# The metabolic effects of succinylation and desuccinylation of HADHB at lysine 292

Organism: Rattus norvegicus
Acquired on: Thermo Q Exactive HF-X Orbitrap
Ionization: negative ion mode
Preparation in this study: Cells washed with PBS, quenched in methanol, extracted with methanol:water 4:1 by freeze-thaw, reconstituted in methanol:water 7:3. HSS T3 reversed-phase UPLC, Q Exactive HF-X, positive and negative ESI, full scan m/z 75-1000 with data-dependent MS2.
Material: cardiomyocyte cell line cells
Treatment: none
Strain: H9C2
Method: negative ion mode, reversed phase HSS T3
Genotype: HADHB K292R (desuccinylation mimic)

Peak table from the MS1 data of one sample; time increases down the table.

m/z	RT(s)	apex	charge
359.166	331	5.6e5	-
156.066	331	5.6e5	-
209.066	331	5.4e5	-
155.107	332	2.0e6	-
352.226	332	1.3e6	-
144.991	332	5.8e5	-
146.024	332	4.5e5	-
256.191	332	3.0e6	-
301.165	332	1.5e6	-
760.563	332	6.9e5	-
489.213	332	6.6e5	-
841.570	332	4.8e5	-
154.050	332	4.5e5	-
217.122	333	5.5e6	-
141.091	333	4.7e6	-
166.050	333	4.4e6	-
291.125	333	2.9e6	1
125.023	333	2.2e6	-
297.089	333	1.8e6	-
325.166	333	1.2e6	-
343.115	333	1.0e6	-
393.044	333	9.2e5	-
588.189	333	8.6e5	-
716.269	333	8.0e5	-
345.047	333	7.1e5	-
299.086	333	6.7e5	-
237.149	333	4.6e5	-
195.065	333	4.2e5	-
308.199	334	1.6e6	-
207.066	334	1.1e6	-
336.127	334	1.0e6	-
191.107	334	8.9e5	-
257.176	334	5.7e5	-
300.026	334	5.4e5	-
97.065	334	4.7e5	-
103.002	334	4.5e5	-
465.315	335	1.0e6	-
271.191	335	6.2e5	-
174.886	335	5.6e5	-
323.149	335	5.1e5	-
255.102	335	4.9e5	-
234.976	335	5.7e6	-
327.218	335	4.5e6	1
315.057	335	2.6e6	-
351.034	335	2.0e6	-
265.107	335	1.1e6	-
206.117	335	8.5e5	-
375.033	335	8.5e5	-
303.084	335	6.4e5	-
123.080	335	4.3e5	-
179.070	336	1.4e6	-
127.014	336	5.4e5	-
100.003	336	4.4e5	-
140.011	336	4.3e5	-
197.060	337	1.3e6	-
205.087	337	5.7e5	-
237.113	338	5.0e6	1
215.164	338	4.9e6	1
305.082	338	1.1e6	-
111.007	338	8.3e5	-
282.251	338	6.9e5	-
275.223	338	5.8e5	-
158.126	338	4.8e5	-
209.107	338	4.3e5	-
330.134	338	4.2e5	-
287.223	338	3.4e6	1
373.044	338	1.7e6	1
231.103	338	1.2e6	-
271.154	338	5.0e5	-
520.216	338	5.0e5	-
253.087	338	5.0e5	-
297.171	338	4.4e5	-
126.055	338	4.3e5	-
193.123	338	4.2e5	-
125.096	339	1.6e6	-
221.118	339	1.5e6	-
223.133	339	1.3e6	-
236.141	339	8.5e5	-
427.030	339	6.7e5	-
237.148	340	4.3e6	1
314.161	340	2.9e6	1
251.113	340	9.4e5	-
191.071	340	7.9e5	-
471.259	340	6.6e5	-
348.276	340	5.8e5	-
235.097	340	5.7e5	-
301.023	340	5.0e5	-
748.515	340	4.5e5	-
195.912	341	4.7e5	-
187.061	341	4.2e5	-
217.122	341	3.8e6	1
185.154	341	2.7e6	-
194.045	341	4.7e5	-
144.029	341	4.2e5	-
187.133	342	3.2e6	-
232.134	342	2.7e6	1
498.290	342	1.5e6	-
167.107	342	1.1e6	-
351.034	343	6.1e6	1
224.028	343	4.5e6	-
